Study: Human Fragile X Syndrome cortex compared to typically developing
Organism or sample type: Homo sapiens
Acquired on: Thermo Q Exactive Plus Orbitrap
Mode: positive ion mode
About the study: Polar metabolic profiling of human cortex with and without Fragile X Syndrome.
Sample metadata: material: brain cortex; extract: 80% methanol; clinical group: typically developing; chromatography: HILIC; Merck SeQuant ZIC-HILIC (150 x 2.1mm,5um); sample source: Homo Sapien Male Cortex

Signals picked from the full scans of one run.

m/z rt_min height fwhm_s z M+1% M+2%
234.185 3.44 4.3e4 33 - - -
98.060 3.47 2.4e5 83 - - -
933.505 3.47 6.1e4 48 - - -
285.334 3.47 5.3e4 29 - - -
278.247 3.47 4.0e4 10 - - -
232.064 3.49 6.6e4 38 - - -
175.131 3.49 6.3e4 132 - - -
140.082 3.49 5.2e4 49 - - -
115.054 3.49 4.7e4 19 - - -
180.129 3.49 4.4e4 28 - - -
147.076 3.52 5.1e4 38 - - -
206.067 3.52 3.8e4 20 - - -
156.050 3.52 3.2e4 10 - - -
128.082 3.54 5.7e5 20 - - -
200.038 3.54 1.6e5 31 - - -
139.075 3.54 5.1e4 26 - - -
233.149 3.56 5.9e5 59 1 10 -
286.103 3.56 1.1e5 26 - - -
400.243 3.56 6.9e4 93 - - -
338.341 3.56 6.4e4 72 - - -
195.076 3.56 4.9e4 15 - - -
314.269 3.56 4.1e4 12 - - -
134.081 3.59 4.3e5 25 - - -
154.061 3.59 2.5e5 28 - - -
284.196 3.59 1.6e5 113 - - -
316.284 3.59 9.8e4 117 - - -
339.264 3.59 4.9e4 29 - - -
180.113 3.59 3.3e4 13 - - -
106.087 3.61 2.7e5 25 - - -
212.087 3.61 8.4e4 67 - - -
154.123 3.61 6.0e4 45 - - -
120.045 3.61 4.1e4 16 - - -
343.197 3.61 3.2e4 9 - - -
236.027 3.64 1.2e5 12 - - -
224.914 3.64 1.1e5 13 - - -
226.913 3.64 1.0e5 13 - - -
84.081 3.64 1.0e5 113 - - -
234.133 3.64 6.6e4 62 - - -
399.127 3.64 6.3e4 39 - - -
237.196 3.64 5.0e4 33 - - -
180.067 3.64 4.7e4 13 - - -
251.070 3.64 4.0e4 15 - - -
129.066 3.64 3.9e4 16 - - -
151.087 3.64 3.8e4 29 - - -
138.128 3.64 3.8e4 16 - - -
134.060 3.66 1.5e5 26 - - -
212.128 3.66 8.2e4 81 - - -
88.112 3.66 5.5e4 33 - - -
206.117 3.66 5.0e4 25 - - -
253.216 3.66 4.7e4 48 - - -
290.125 3.66 3.9e4 16 - - -
365.181 3.66 3.8e4 10 - - -
152.071 3.68 6.4e5 22 - - -
121.051 3.68 2.1e5 20 - - -
121.040 3.68 2.0e5 25 - - -
139.050 3.68 1.7e5 39 - - -
221.095 3.68 6.5e4 58 - - -
206.085 3.68 6.4e4 71 - - -
255.131 3.68 5.5e4 12 - - -
85.051 3.68 4.6e4 28 - - -
111.044 3.71 1.5e5 48 - - -
303.145 3.71 5.4e4 33 - - -
146.027 3.73 4.3e5 44 - - -
230.248 3.73 3.7e5 52 1 18 -
377.145 3.73 2.7e5 29 1 20 -
128.954 3.73 1.1e5 64 - - -
143.090 3.73 1.0e5 31 - - -
277.199 3.73 8.7e4 88 - - -
234.159 3.73 7.3e4 48 - - -
85.029 3.73 6.8e4 61 - - -
186.076 3.73 6.4e4 46 - - -
121.966 3.73 6.0e4 12 - - -
283.103 3.76 1.6e5 29 - - -
218.084 3.76 1.5e5 51 - - -
153.074 3.76 7.5e4 16 - - -
245.149 3.76 3.3e4 9 - - -
100.040 3.76 3.2e4 20 - - -
240.102 3.78 4.4e5 32 1 16 -
103.956 3.78 3.5e5 9 - - -
73.077 3.78 1.4e5 9 - - -
127.123 3.78 8.9e4 9 - - -
118.123 3.78 8.0e4 36 - - -
264.143 3.78 7.6e4 61 - - -
198.055 3.78 7.2e4 10 - - -
126.066 3.78 5.4e4 44 - - -
298.273 3.78 4.9e4 10 - - -
197.165 3.78 4.7e4 9 - - -
211.200 3.78 4.5e4 25 - - -
101.116 3.78 4.4e4 12 - - -
420.331 3.78 4.3e4 10 - - -
180.138 3.78 4.3e4 42 - - -
243.185 3.81 5.2e5 6 - - -
183.186 3.81 4.6e5 6 - - -
74.072 3.81 3.8e5 6 - - -
435.167 3.81 3.5e5 10 - - -
191.085 3.81 3.3e5 7 - - -
137.107 3.81 2.8e5 6 - - -
278.038 3.81 2.5e5 9 - - -
94.066 3.81 2.2e5 16 - - -
213.138 3.81 2.2e5 10 - - -
